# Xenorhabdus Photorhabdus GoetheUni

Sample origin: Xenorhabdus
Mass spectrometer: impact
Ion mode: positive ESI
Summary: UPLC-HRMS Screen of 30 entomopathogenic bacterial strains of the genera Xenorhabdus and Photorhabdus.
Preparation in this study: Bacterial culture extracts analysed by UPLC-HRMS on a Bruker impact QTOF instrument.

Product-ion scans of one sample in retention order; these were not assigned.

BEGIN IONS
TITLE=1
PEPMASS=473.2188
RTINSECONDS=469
136.074 100
159.092 59
350.150 37
322.155 24
247.144 14
187.087 10
137.078 8
130.064 8
129.101 8
433.222 7
351.152 6
377.691 6
132.079 5
170.059 5
160.095 5
350.652 5
391.686 4
270.160 4
END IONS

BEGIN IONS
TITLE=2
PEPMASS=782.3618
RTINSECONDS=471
308.141 100
280.145 77
244.130 66
229.155 60
170.083 57
133.085 49
409.287 41
472.240 39
177.113 38
344.182 38
185.079 29
488.229 28
245.121 28
460.148 28
110.069 27
226.117 25
338.187 25
376.220 25
END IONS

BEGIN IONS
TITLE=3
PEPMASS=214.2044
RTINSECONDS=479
158.143 100
109.087 27
110.094 26
95.072 23
165.151 19
96.078 17
134.096 17
148.110 13
138.127 13
115.087 13
130.110 13
122.094 12
106.064 12
136.110 11
120.080 10
95.083 9
119.072 9
108.080 8
END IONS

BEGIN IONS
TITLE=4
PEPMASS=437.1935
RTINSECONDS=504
437.193 100
116.069 3
119.086 3
135.079 3
310.158 3
120.087 3
129.102 2
136.081 2
220.205 2
169.999 2
222.222 2
336.064 2
128.107 2
427.365 2
149.020 2
198.033 2
381.237 2
129.055 2
END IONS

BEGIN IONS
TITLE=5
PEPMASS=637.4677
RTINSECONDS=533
133.084 100
352.263 65
637.469 61
177.112 42
102.066 41
124.079 38
262.239 25
131.087 24
109.073 22
146.093 21
326.248 20
147.102 18
191.127 18
103.074 18
168.107 18
369.289 16
245.213 16
353.265 15
END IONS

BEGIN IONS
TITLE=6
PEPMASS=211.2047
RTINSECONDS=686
138.127 100
114.091 53
120.079 49
140.052 49
98.059 46
149.012 44
117.057 43
119.061 42
167.073 38
184.098 36
154.105 33
96.078 32
191.002 32
193.078 32
143.073 31
203.883 31
102.045 29
114.968 29
END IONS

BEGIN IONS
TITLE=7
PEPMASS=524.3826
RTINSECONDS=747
141.113 100
522.597 56
359.247 41
240.132 40
129.986 30
239.239 26
133.084 26
185.079 21
252.875 20
327.204 18
479.250 18
359.741 18
301.204 15
328.202 15
361.239 14
461.243 13
107.963 13
405.217 13
END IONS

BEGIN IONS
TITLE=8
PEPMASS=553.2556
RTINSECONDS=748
553.256 100
119.084 57
120.088 22
133.063 6
263.126 5
264.130 4
135.080 3
532.279 3
419.182 3
111.043 3
121.091 3
134.067 3
136.081 1
130.057 1
412.184 1
551.632 1
550.627 1
103.052 1
END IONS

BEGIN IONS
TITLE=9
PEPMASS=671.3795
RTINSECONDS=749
141.112 100
112.085 20
119.084 17
531.274 12
142.115 7
263.127 5
532.274 5
98.069 5
133.064 5
133.085 3
397.201 3
113.089 1
307.119 1
601.328 1
411.181 1
177.111 1
120.087 1
184.890 1
END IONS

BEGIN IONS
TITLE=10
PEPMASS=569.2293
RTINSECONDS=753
313.272 100
133.086 91
371.226 86
551.503 57
152.055 55
477.171 55
226.950 54
569.232 52
353.266 46
123.114 44
566.272 38
240.237 34
331.316 34
158.964 32
280.256 32
314.277 31
393.863 31
565.273 31
END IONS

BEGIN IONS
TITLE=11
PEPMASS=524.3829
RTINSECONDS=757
359.245 100
239.236 49
313.273 49
359.747 38
360.243 38
479.251 28
240.130 20
387.205 19
360.744 18
405.213 15
358.244 14
314.276 10
361.242 10
241.020 9
461.242 9
331.284 8
95.084 7
358.744 7
END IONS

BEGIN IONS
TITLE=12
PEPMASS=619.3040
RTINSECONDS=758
619.304 100
300.909 15
601.288 11
161.082 11
133.085 10
119.084 10
284.263 9
488.374 8
100.121 8
299.753 8
391.731 7
110.068 7
120.087 7
287.114 7
368.809 7
129.088 6
288.920 6
101.067 6
END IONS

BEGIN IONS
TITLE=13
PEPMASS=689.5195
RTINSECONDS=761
354.271 100
353.264 96
362.924 48
226.949 41
295.117 36
355.277 35
359.246 33
119.085 31
541.313 29
210.115 27
311.291 26
99.078 24
175.095 24
335.183 23
360.748 23
146.092 22
687.440 21
517.131 21
END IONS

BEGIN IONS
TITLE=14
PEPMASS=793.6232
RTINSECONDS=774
221.175 100
250.177 95
266.172 32
408.308 25
222.179 16
251.181 11
362.302 11
406.292 9
206.151 9
220.167 6
409.312 5
178.120 5
248.162 5
164.105 5
267.176 4
192.135 4
150.087 4
249.168 4
END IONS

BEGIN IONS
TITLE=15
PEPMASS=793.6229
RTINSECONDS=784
221.175 100
250.177 70
266.172 22
222.179 15
408.307 10
251.181 9
206.151 8
362.302 8
220.167 8
164.104 5
178.120 5
192.135 4
294.167 4
249.169 4
150.088 3
409.310 3
248.162 3
267.176 3
END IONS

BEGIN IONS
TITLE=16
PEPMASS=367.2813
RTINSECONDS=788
367.282 100
184.890 51
95.084 30
220.201 27
255.087 22
264.139 17
97.100 15
243.945 15
114.079 14
281.056 14
162.906 14
217.037 14
223.020 13
96.079 13
315.744 13
365.135 13
152.993 12
219.118 12
END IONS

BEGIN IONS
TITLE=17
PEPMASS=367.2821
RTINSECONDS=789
367.280 100
95.084 42
184.887 31
129.989 26
222.219 25
169.119 24
220.204 23
162.901 22
240.999 22
96.089 20
271.954 20
255.081 18
114.135 18
159.972 18
185.888 18
151.096 17
281.707 17
117.072 16
END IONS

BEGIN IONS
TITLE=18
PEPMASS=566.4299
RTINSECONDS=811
226.951 100
387.277 73
388.275 45
387.778 39
388.776 33
255.142 27
371.230 25
158.963 15
430.909 14
563.368 13
262.122 13
99.078 11
95.083 10
252.874 10
389.269 9
109.100 9
115.082 9
119.097 8
END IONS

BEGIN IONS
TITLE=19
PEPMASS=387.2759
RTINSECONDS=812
184.889 100
252.877 84
385.294 52
149.021 25
241.023 25
296.335 23
387.271 22
173.148 18
185.886 17
96.079 17
254.881 17
320.862 17
129.990 16
145.961 16
354.793 16
150.021 16
367.797 16
292.228 15
END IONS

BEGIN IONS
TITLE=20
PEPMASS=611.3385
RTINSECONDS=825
609.341 100
283.264 21
133.084 14
119.084 13
249.158 11
141.113 11
184.889 10
129.986 9
329.233 8
226.951 8
609.508 7
284.270 7
183.173 6
381.298 5
306.898 5
415.260 5
111.044 5
107.085 5
END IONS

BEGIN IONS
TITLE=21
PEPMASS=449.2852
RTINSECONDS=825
381.299 100
382.303 18
133.082 16
107.964 13
184.890 7
344.334 7
403.281 7
243.938 7
103.073 6
222.222 6
137.017 6
436.351 6
106.948 6
395.322 6
158.965 6
447.283 6
129.985 5
242.926 5
END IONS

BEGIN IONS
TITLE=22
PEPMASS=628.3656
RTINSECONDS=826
119.084 100
625.308 80
129.986 71
381.294 52
415.250 38
184.888 34
626.311 31
133.087 26
226.953 25
387.706 24
445.240 24
269.080 23
216.922 21
556.907 21
135.000 20
507.285 18
265.162 17
359.882 17
END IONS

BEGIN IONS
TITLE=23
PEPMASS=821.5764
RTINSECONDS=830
141.112 100
119.084 59
112.085 33
722.501 15
681.472 14
142.115 6
682.475 6
723.503 6
120.087 5
226.952 4
679.457 4
98.069 4
111.041 3
146.095 3
545.384 2
133.063 2
680.460 2
135.080 2
END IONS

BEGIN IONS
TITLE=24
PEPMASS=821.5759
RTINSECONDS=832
141.112 100
119.084 57
112.086 32
681.472 17
722.499 14
723.504 9
142.115 7
679.457 6
682.473 5
226.952 5
146.095 5
98.069 4
547.397 4
120.087 4
545.386 3
133.063 3
413.325 2
724.504 2
END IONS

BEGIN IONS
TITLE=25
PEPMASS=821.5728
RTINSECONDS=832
141.112 100
119.084 52
112.085 25
681.474 15
722.498 15
723.503 7
142.115 7
120.087 7
682.474 6
98.070 4
146.095 4
679.454 3
413.326 3
111.042 3
133.064 3
135.079 3
683.478 2
226.951 2
END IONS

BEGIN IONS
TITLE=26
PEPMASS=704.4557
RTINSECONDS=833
704.458 100
119.084 34
120.088 16
226.951 11
158.964 4
563.504 3
129.053 2
135.078 2
121.090 2
683.472 2
129.986 2
111.043 2
430.914 2
133.064 2
133.084 2
419.183 1
561.492 1
362.925 1
END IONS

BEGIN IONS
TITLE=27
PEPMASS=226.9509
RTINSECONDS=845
155.973 100
127.972 69
137.961 55
114.947 54
96.937 52
126.966 46
138.962 35
97.097 32
182.084 32
115.962 31
223.221 29
157.084 27
153.103 26
159.946 26
155.119 24
209.108 24
120.962 23
124.947 23
END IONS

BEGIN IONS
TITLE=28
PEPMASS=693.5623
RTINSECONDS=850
119.084 100
693.564 39
681.472 13
129.054 5
133.063 5
413.326 5
135.079 4
311.297 3
547.395 2
682.479 2
120.086 2
267.268 2
117.068 1
111.041 1
551.503 1
229.123 1
95.083 1
654.571 1
END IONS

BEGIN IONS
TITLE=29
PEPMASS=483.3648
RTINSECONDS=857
283.176 100
483.366 89
141.112 76
133.085 71
394.258 70
395.266 59
198.044 45
480.550 39
177.112 31
240.087 31
188.023 29
140.066 27
239.149 27
282.139 27
396.255 26
112.083 24
360.323 24
480.345 23
END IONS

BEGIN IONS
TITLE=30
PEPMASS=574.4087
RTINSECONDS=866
133.085 100
177.112 49
166.091 28
188.103 24
124.079 20
144.076 19
221.137 17
240.138 16
236.161 11
199.126 11
226.953 9
102.065 9
232.129 9
131.070 8
97.098 8
210.114 8
439.254 8
117.089 8
END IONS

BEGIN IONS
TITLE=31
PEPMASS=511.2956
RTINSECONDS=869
133.085 100
469.378 75
166.090 60
511.290 52
226.950 49
158.963 48
177.111 48
144.076 39
129.985 32
210.117 31
327.199 31
470.375 31
188.104 26
254.245 26
242.927 25
282.278 22
509.454 20
142.938 18
END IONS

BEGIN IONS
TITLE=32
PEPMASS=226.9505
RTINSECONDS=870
98.093 100
96.935 89
126.964 39
98.960 39
155.970 37
128.960 32
158.964 30
97.088 30
141.935 29
224.179 29
95.070 28
116.971 28
224.144 28
131.083 26
127.017 25
138.979 23
119.971 23
99.944 22
END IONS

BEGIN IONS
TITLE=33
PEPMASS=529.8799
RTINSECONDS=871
133.084 100
177.112 63
141.111 55
327.201 53
221.138 50
226.951 40
518.890 32
489.268 31
166.091 29
521.371 27
232.130 26
140.066 24
249.133 21
519.389 21
529.878 21
527.430 19
205.107 18
487.274 17
END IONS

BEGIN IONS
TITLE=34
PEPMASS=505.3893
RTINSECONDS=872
133.085 100
177.114 39
210.117 29
282.276 25
184.891 25
188.103 25
469.383 24
166.091 24
254.247 22
144.075 20
501.377 19
97.062 19
287.171 18
253.263 17
431.277 15
155.097 15
130.092 14
299.299 13
END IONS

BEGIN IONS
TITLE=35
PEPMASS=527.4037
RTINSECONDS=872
133.085 100
226.951 97
327.200 96
141.112 82
158.963 27
527.400 24
161.080 23
328.206 23
140.066 22
489.271 21
177.112 21
134.087 19
227.951 19
144.075 19
518.889 18
283.173 18
187.979 18
523.361 17
END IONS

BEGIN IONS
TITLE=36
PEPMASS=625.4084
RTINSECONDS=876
119.084 100
551.327 10
495.266 9
120.087 8
607.385 7
226.953 6
439.204 5
496.269 4
129.053 4
133.064 4
158.966 4
608.393 3
625.401 3
265.194 3
552.331 3
133.086 3
621.354 3
177.111 2
END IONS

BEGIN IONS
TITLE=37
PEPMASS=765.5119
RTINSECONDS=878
141.112 100
119.084 45
112.086 25
226.951 16
625.410 16
666.433 13
142.116 7
626.412 6
667.441 6
98.069 5
129.986 5
430.918 5
362.925 4
265.963 4
695.461 4
113.088 4
683.123 4
141.152 3
END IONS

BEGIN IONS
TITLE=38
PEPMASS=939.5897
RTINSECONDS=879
939.593 100
226.951 82
527.299 23
219.174 23
528.302 22
265.961 19
471.239 17
415.179 16
362.926 15
243.941 13
416.178 13
750.426 13
637.302 12
693.360 11
498.904 10
935.635 10
581.237 9
129.987 9
END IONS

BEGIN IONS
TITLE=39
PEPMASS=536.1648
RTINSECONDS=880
281.051 100
299.062 75
147.065 43
129.986 43
415.036 41
265.962 34
149.043 28
282.052 24
158.965 22
226.952 21
503.108 19
283.048 19
300.062 16
221.084 15
133.085 13
416.037 13
344.977 12
504.105 11
END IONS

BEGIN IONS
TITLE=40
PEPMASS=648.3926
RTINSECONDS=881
645.491 100
226.951 62
646.494 43
242.925 21
265.965 18
243.941 17
158.963 16
98.983 14
129.986 12
306.895 11
252.875 9
177.113 9
184.888 8
311.927 8
159.103 6
648.388 6
133.081 5
459.277 5
END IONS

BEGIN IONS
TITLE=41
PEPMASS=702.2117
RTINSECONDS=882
355.069 100
226.951 69
371.101 64
223.064 47
119.084 41
356.069 33
429.088 33
281.051 30
372.100 25
297.081 23
299.061 22
341.021 22
445.120 22
359.030 22
362.926 21
357.066 19
430.914 14
158.966 13
END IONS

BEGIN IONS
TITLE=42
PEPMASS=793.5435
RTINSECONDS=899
141.112 100
112.085 32
119.084 29
694.466 23
651.424 12
695.470 12
133.063 9
517.352 8
239.237 7
98.069 7
142.115 6
385.294 6
665.440 6
560.392 5
519.367 5
120.088 5
652.427 4
226.950 4
END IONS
